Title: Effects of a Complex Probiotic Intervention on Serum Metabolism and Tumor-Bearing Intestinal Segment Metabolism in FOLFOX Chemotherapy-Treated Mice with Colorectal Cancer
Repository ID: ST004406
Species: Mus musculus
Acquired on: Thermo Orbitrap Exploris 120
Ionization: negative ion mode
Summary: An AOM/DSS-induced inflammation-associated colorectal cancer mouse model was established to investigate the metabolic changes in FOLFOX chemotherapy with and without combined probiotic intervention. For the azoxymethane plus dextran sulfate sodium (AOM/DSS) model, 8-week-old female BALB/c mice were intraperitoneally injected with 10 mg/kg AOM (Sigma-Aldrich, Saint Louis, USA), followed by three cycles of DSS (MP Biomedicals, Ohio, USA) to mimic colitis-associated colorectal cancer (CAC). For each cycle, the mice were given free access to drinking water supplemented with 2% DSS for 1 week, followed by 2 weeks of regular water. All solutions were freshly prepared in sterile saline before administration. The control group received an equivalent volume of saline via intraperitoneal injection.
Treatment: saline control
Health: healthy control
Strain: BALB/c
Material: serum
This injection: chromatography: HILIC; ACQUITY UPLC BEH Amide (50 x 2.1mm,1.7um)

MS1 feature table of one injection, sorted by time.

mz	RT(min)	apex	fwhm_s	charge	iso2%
223.081	1.12	2.2e5	4	-	-
237.123	1.12	1.7e5	13	-	-
621.337	1.12	1.7e5	3	-	-
435.226	1.12	1.6e5	4	-	-
132.946	1.12	1.6e5	3	-	-
177.022	1.12	1.4e5	13	-	-
135.066	1.12	1.3e5	3	-	-
186.113	1.12	1.1e5	5	-	-
262.024	1.12	9.9e4	3	-	-
804.586	1.12	9.9e4	10	-	-
803.528	1.12	8.0e4	7	-	-
491.372	1.12	7.9e4	8	-	-
303.082	1.13	1.2e6	3	-	-
111.019	1.13	7.3e5	3	-	-
301.020	1.13	4.3e5	3	-	-
487.130	1.13	3.9e5	3	-	-
290.142	1.13	3.3e5	21	-	-
476.277	1.13	2.3e5	9	-	-
316.993	1.13	2.1e5	3	-	-
154.036	1.13	1.5e5	28	-	-
118.969	1.13	1.4e5	3	-	-
339.253	1.13	1.4e5	9	-	-
192.958	1.13	1.3e5	4	-	-
218.025	1.13	1.1e5	3	-	-
276.126	1.13	9.9e4	3	-	-
142.998	1.13	8.0e4	5	-	-
201.066	1.13	7.5e4	6	-	-
361.201	1.14	1.7e6	7	1	-
119.946	1.14	1.0e6	5	-	-
183.006	1.14	6.2e5	9	-	-
236.092	1.14	4.9e5	5	-	-
605.270	1.14	4.3e5	3	1	-
121.944	1.14	3.9e5	5	-	-
135.920	1.14	2.9e5	5	-	-
198.017	1.14	2.7e5	10	-	-
209.948	1.14	2.1e5	6	-	-
367.044	1.14	2.0e5	3	-	-
898.539	1.14	1.7e5	15	-	-
284.774	1.14	1.4e5	3	-	-
870.550	1.14	1.4e5	7	-	-
137.917	1.14	1.2e5	3	-	-
173.885	1.14	1.0e5	3	-	-
202.029	1.14	9.2e4	5	-	-
212.999	1.14	9.2e4	5	-	-
127.897	1.14	8.6e4	6	-	-
807.514	1.14	6.9e4	6	-	-
326.186	1.14	6.6e4	7	-	-
199.037	1.15	1.1e6	5	-	-
200.056	1.15	5.2e5	5	-	-
136.891	1.15	4.9e5	10	-	-
452.277	1.15	4.0e5	8	1	-
226.011	1.15	3.7e5	13	-	-
226.996	1.15	3.1e5	12	-	-
212.032	1.15	3.1e5	11	-	-
369.059	1.15	2.7e5	5	-	-
215.020	1.15	2.6e5	7	-	-
850.487	1.15	2.4e5	4	1	70
110.024	1.15	2.3e5	4	-	-
150.886	1.15	2.1e5	3	-	-
300.748	1.15	1.9e5	3	-	-
152.883	1.15	1.7e5	4	-	-
213.030	1.15	1.7e5	5	-	-
182.834	1.15	1.7e5	3	-	-
229.040	1.15	1.6e5	9	-	-
768.528	1.15	1.6e5	11	-	-
878.515	1.15	1.6e5	5	1	92
899.533	1.15	1.5e5	23	-	-
213.027	1.15	1.5e5	5	-	-
226.815	1.15	1.5e5	3	-	-
182.929	1.15	1.3e5	5	-	-
160.024	1.15	1.3e5	7	-	-
244.058	1.15	1.3e5	3	-	-
228.992	1.15	1.2e5	7	-	-
517.388	1.15	1.2e5	14	-	-
169.833	1.15	1.1e5	5	-	-
201.016	1.15	1.1e5	5	-	-
171.888	1.15	1.1e5	3	-	-
316.722	1.15	1.0e5	3	-	-
277.058	1.15	1.0e5	5	-	-
465.357	1.15	9.7e4	5	-	-
318.719	1.15	9.5e4	3	-	-
429.258	1.15	9.4e4	3	-	-
242.789	1.15	9.0e4	3	-	-
286.771	1.15	8.6e4	3	-	-
210.016	1.15	8.6e4	4	-	-
171.040	1.15	8.5e4	11	-	-
284.088	1.16	1.9e6	5	1	-
820.560	1.16	1.8e6	6	1	46
110.898	1.16	1.7e6	9	-	-
134.894	1.16	1.5e6	11	-	-
320.064	1.16	1.5e6	4	1	31
816.529	1.16	6.6e5	6	1	-
844.559	1.16	6.4e5	6	-	-
123.902	1.16	6.2e5	9	-	-
231.027	1.16	5.9e5	11	-	-
405.203	1.16	5.5e5	9	1	27
96.922	1.16	5.3e5	5	-	-
227.043	1.16	5.0e5	11	-	-
222.025	1.16	4.9e5	5	-	-
818.538	1.16	3.8e5	6	-	-
796.542	1.16	3.4e5	6	1	-
427.261	1.16	3.3e5	5	-	-
397.177	1.16	2.9e5	6	-	-
201.034	1.16	2.8e5	6	-	-
840.528	1.16	2.7e5	5	1	52
846.563	1.16	2.7e5	5	-	-
229.011	1.16	2.4e5	13	-	-
146.866	1.16	2.4e5	10	-	-
866.461	1.16	2.3e5	3	1	70
166.860	1.16	1.8e5	3	-	-
168.857	1.16	1.6e5	3	-	-
135.894	1.16	1.6e5	9	-	-
349.056	1.16	1.6e5	3	-	-
233.024	1.16	1.5e5	10	-	-
894.492	1.16	1.5e5	4	-	-
211.000	1.16	1.5e5	10	-	-
850.645	1.16	1.4e5	6	1	-
737.535	1.16	1.3e5	6	-	-
867.610	1.16	1.2e5	4	-	-
508.339	1.16	1.1e5	4	-	-
552.308	1.16	1.1e5	11	-	-
403.188	1.16	1.1e5	5	-	-
167.834	1.16	1.0e5	4	-	-
493.388	1.16	9.9e4	3	-	-
371.103	1.16	9.6e4	3	-	-
231.008	1.16	8.5e4	4	-	-
337.118	1.16	7.6e4	9	-	-
257.077	1.17	3.8e5	5	-	-
307.083	1.17	3.6e5	3	-	-
112.896	1.17	2.6e5	9	-	-
144.869	1.17	2.4e5	9	-	-
162.842	1.17	1.7e5	10	-	-
170.022	1.17	1.6e5	33	-	-
164.839	1.17	1.4e5	10	-	-
193.038	1.17	1.2e5	7	-	-
329.151	1.17	1.2e5	8	-	-
213.006	1.17	1.1e5	4	-	-
811.549	1.17	9.8e4	5	-	-
806.544	1.17	9.7e4	3	-	-
437.157	1.17	8.8e4	3	-	-
116.003	1.17	7.2e4	3	-	-
253.018	1.18	3.2e5	3	-	-
97.965	1.18	1.5e5	13	-	-
848.009	1.19	1.1e5	3	-	-
214.029	1.19	9.4e4	6	-	-
840.328	1.22	1.3e5	15	-	-
1018.334	1.22	1.1e5	5	-	-
875.663	1.22	8.5e4	5	-	-
308.073	1.23	4.5e5	6	-	-
245.077	1.23	4.0e5	5	-	-
835.340	1.23	3.8e5	31	-	-
676.332	1.23	2.4e5	30	-	-
516.657	1.23	2.0e5	13	-	-
657.998	1.23	1.7e5	23	-	-
1055.006	1.23	1.7e5	31	-	-
303.979	1.23	1.5e5	13	-	-
983.002	1.23	1.2e5	11	-	-
781.006	1.23	1.0e5	13	-	-
461.989	1.23	1.0e5	4	-	-
198.953	1.23	9.5e4	5	-	-
208.985	1.23	9.4e4	8	-	-
837.337	1.24	7.9e5	31	1	71
193.978	1.24	5.7e5	31	-	-
1018.008	1.24	4.2e5	30	-	-
197.972	1.24	3.4e5	31	-	-
498.989	1.24	3.2e5	21	-	-
802.668	1.24	2.8e5	30	-	-
801.336	1.24	2.6e5	30	-	-
871.341	1.24	2.4e5	23	-	-
497.658	1.24	2.3e5	24	-	-
943.343	1.24	2.2e5	31	-	-
355.983	1.24	2.2e5	11	-	-
552.658	1.24	2.2e5	7	-	-
301.981	1.24	2.1e5	16	-	-
658.664	1.24	2.1e5	29	-	-
464.985	1.24	2.0e5	9	-	-
606.327	1.24	2.0e5	12	-	-
677.663	1.24	2.0e5	29	-	-
837.671	1.24	1.9e5	9	-	-
623.994	1.24	1.9e5	10	-	-
642.327	1.24	1.9e5	30	-	-
981.671	1.24	1.8e5	11	-	-
766.666	1.24	1.7e5	31	-	-
356.981	1.24	1.7e5	25	-	-
1020.005	1.24	1.7e5	29	-	-
642.993	1.24	1.6e5	23	-	-
246.980	1.24	1.6e5	43	-	-
819.004	1.24	1.6e5	27	-	-
781.671	1.24	1.6e5	29	-	-
496.992	1.24	1.5e5	19	-	-
481.322	1.24	1.5e5	6	-	-
208.934	1.24	1.5e5	8	-	-
460.991	1.24	1.5e5	15	-	-
445.319	1.24	1.4e5	6	-	-
428.318	1.24	1.3e5	6	-	-
639.664	1.24	1.2e5	15	-	-
553.989	1.24	1.2e5	11	-	-
982.335	1.24	1.2e5	11	-	-
490.488	1.24	1.2e5	5	-	-
250.975	1.24	1.1e5	9	-	-
